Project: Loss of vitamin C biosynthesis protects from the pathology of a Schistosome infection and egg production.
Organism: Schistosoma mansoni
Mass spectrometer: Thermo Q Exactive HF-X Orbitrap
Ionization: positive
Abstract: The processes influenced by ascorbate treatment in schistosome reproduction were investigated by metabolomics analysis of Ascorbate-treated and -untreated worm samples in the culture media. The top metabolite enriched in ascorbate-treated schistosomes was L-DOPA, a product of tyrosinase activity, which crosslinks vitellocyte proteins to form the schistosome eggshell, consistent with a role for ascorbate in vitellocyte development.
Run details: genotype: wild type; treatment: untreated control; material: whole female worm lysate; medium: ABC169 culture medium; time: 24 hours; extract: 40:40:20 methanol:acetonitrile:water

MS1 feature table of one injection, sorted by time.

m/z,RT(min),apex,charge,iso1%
226.044,6.69,3.9e5,-,-
160.133,6.69,3.3e5,-,-
144.101,6.69,2.9e5,-,-
223.107,6.69,1.6e5,-,-
280.048,6.69,1.4e5,-,-
279.092,6.69,1.1e5,-,-
136.940,6.69,8.5e4,-,-
203.014,6.69,8.0e4,-,-
142.086,6.69,8.0e4,-,-
147.044,6.71,1.9e6,1,8
95.049,6.71,1.5e6,-,-
121.064,6.71,4.2e5,-,-
72.081,6.71,3.1e5,-,-
103.054,6.71,2.2e5,-,-
305.097,6.71,1.7e5,-,-
109.064,6.71,1.5e5,-,-
406.109,6.71,1.2e5,-,-
372.099,6.71,1.0e5,-,-
257.992,6.71,8.7e4,-,-
144.103,6.71,8.2e4,-,-
139.050,6.73,2.5e6,-,-
137.059,6.73,1.6e5,-,-
228.097,6.73,1.2e5,-,-
136.046,6.73,1.1e5,-,-
164.070,6.73,8.3e4,-,-
182.084,6.75,7.2e5,-,-
227.113,6.75,3.9e5,-,-
244.094,6.75,3.6e5,-,-
346.330,6.75,1.5e5,-,-
107.049,6.75,1.2e5,-,-
182.098,6.75,1.1e5,-,-
456.205,6.75,9.4e4,-,-
82.065,6.75,7.5e4,-,-
116.055,6.75,7.0e4,-,-
146.980,6.75,5.0e4,-,-
178.086,6.75,4.9e4,-,-
244.128,6.76,2.1e6,1,8
182.035,6.76,2.9e5,-,-
194.128,6.76,1.8e5,-,-
144.982,6.76,1.2e5,-,-
194.081,6.76,9.3e4,-,-
278.123,6.76,9.3e4,-,-
300.201,6.76,7.0e4,-,-
274.186,6.78,3.4e5,-,-
96.044,6.78,1.4e5,-,-
555.275,6.78,1.3e5,-,-
114.073,6.78,1.1e5,-,-
282.049,6.78,8.5e4,-,-
217.082,6.78,7.9e4,-,-
810.596,6.78,7.3e4,-,-
203.102,6.80,2.6e5,-,-
96.063,6.80,1.2e5,-,-
145.133,6.80,1.1e5,-,-
131.081,6.80,1.1e5,-,-
94.065,6.80,8.7e4,-,-
124.058,6.80,7.9e4,-,-
345.223,6.82,1.8e5,-,-
446.118,6.82,1.8e5,-,-
118.090,6.82,1.5e5,-,-
146.128,6.82,9.3e4,-,-
104.098,6.84,6.5e5,-,-
147.076,6.84,4.3e5,-,-
176.140,6.84,2.4e5,-,-
757.370,6.84,1.6e5,-,-
129.102,6.84,1.4e5,-,-
101.071,6.84,1.1e5,-,-
133.105,6.84,8.6e4,-,-
104.126,6.86,2.5e6,-,-
170.092,6.86,1.8e6,-,-
76.039,6.86,2.0e5,-,-
182.091,6.86,1.6e5,-,-
458.345,6.86,1.3e5,-,-
89.071,6.86,1.2e5,-,-
390.135,6.86,1.1e5,-,-
369.121,6.86,8.3e4,-,-
378.131,6.88,5.9e5,-,-
116.094,6.88,4.7e5,-,-
104.992,6.88,4.1e5,-,-
118.089,6.88,2.7e5,-,-
106.086,6.88,2.2e5,-,-
400.114,6.88,2.0e5,-,-
270.105,6.88,1.3e5,-,-
202.107,6.88,7.7e4,-,-
72.044,6.88,6.4e4,-,-
218.113,6.90,4.3e5,-,-
96.922,6.90,4.1e5,-,-
248.123,6.90,3.4e5,-,-
240.094,6.90,2.3e5,-,-
230.139,6.90,2.1e5,-,-
419.313,6.90,1.8e5,-,-
104.399,6.90,1.3e5,-,-
385.152,6.90,1.0e5,-,-
89.079,6.90,9.6e4,-,-
430.089,6.90,7.7e4,-,-
212.100,6.90,6.4e4,-,-
127.050,6.92,2.3e6,-,-
213.123,6.92,5.1e5,-,-
148.113,6.92,4.6e5,-,-
256.069,6.92,1.8e5,-,-
955.450,6.92,1.2e5,-,-
216.122,6.92,8.1e4,-,-
207.097,6.94,6.6e5,-,-
81.045,6.94,3.9e5,-,-
116.048,6.94,3.2e5,-,-
230.113,6.95,1.9e6,1,10
175.107,6.95,9.5e5,-,-
205.068,6.95,9.3e5,-,-
177.086,6.95,5.0e5,-,-
213.063,6.95,2.6e5,-,-
159.076,6.95,2.6e5,-,-
110.071,6.95,2.2e5,-,-
82.945,6.95,2.1e5,-,-
147.112,6.95,1.4e5,-,-
187.126,6.95,1.3e5,-,-
112.075,6.95,1.2e5,-,-
197.089,6.97,4.1e5,-,-
406.130,6.97,2.4e5,-,-
103.816,6.97,1.6e5,-,-
194.102,6.99,9.3e5,-,-
149.026,6.99,2.8e5,-,-
284.134,6.99,2.2e5,-,-
281.112,6.99,1.1e5,-,-
247.183,6.99,1.0e5,-,-
70.066,7.01,6.1e5,-,-
344.089,7.01,4.4e5,-,-
429.087,7.01,2.5e5,-,-
223.063,7.01,2.1e5,-,-
233.062,7.01,2.1e5,-,-
208.169,7.01,1.6e5,-,-
338.181,7.03,8.9e5,1,17
575.128,7.03,3.8e5,-,-
383.114,7.03,3.6e5,-,-
176.091,7.03,1.6e5,-,-
100.342,7.03,1.2e5,-,-
204.008,7.05,1.1e6,-,-
219.026,7.05,5.3e5,-,-
103.828,7.05,4.0e5,-,-
261.087,7.05,3.5e5,-,-
252.047,7.05,3.1e5,-,-
140.003,7.05,1.4e5,-,-
188.035,7.07,1.9e6,-,-
258.101,7.07,1.3e6,-,-
407.074,7.07,6.8e5,-,-
149.026,7.07,4.4e5,-,-
244.078,7.07,3.7e5,-,-
263.073,7.07,3.5e5,-,-
256.089,7.07,2.9e5,-,-
313.142,7.07,1.9e5,-,-
390.104,7.07,1.6e5,-,-
174.033,7.07,1.4e5,-,-
199.107,7.07,1.2e5,-,-
203.052,7.09,1.9e6,-,-
277.061,7.09,4.4e5,-,-
322.999,7.09,1.9e5,-,-
74.061,7.09,1.8e5,-,-
686.096,7.09,1.7e5,-,-
104.101,7.11,1.2e6,-,-
391.100,7.11,6.7e5,-,-
247.139,7.11,4.1e5,-,-
384.063,7.11,2.5e5,-,-
156.076,7.11,2.5e5,-,-
270.119,7.11,2.5e5,-,-
464.142,7.11,1.3e5,-,-
468.139,7.13,1.8e6,-,-
104.113,7.13,1.4e6,-,-
246.180,7.13,7.7e5,-,-
198.088,7.13,2.5e5,-,-
204.097,7.13,2.0e5,-,-
269.110,7.13,1.8e5,-,-
221.084,7.13,1.7e5,-,-
263.060,7.13,1.6e5,-,-
114.073,7.13,1.5e5,-,-
277.061,7.14,3.9e5,-,-
91.054,7.14,3.8e5,-,-
445.162,7.14,2.3e5,-,-
103.236,7.14,2.3e5,-,-
174.087,7.14,1.4e5,-,-
104.088,7.16,2.2e6,-,-
252.143,7.16,7.4e5,-,-
286.138,7.16,5.6e5,-,-
116.094,7.16,3.3e5,-,-
344.181,7.16,2.4e5,-,-
84.064,7.16,2.1e5,-,-
261.144,7.18,1.3e6,-,-
258.096,7.18,3.8e5,-,-
786.162,7.18,3.6e5,-,-
247.128,7.20,1.5e6,1,10
86.060,7.20,1.4e6,-,-
105.104,7.20,8.3e5,-,-
338.049,7.20,3.8e5,-,-
354.024,7.20,1.8e5,-,-
225.395,7.22,6.3e5,-,-
84.081,7.22,4.1e5,-,-
234.108,7.22,4.0e5,-,-
124.086,7.22,3.8e5,-,-
781.855,7.22,2.8e5,-,-
106.113,7.22,2.8e5,-,-
77.847,7.22,1.4e5,-,-
258.035,7.24,1.8e6,-,-
280.181,7.24,3.5e5,-,-
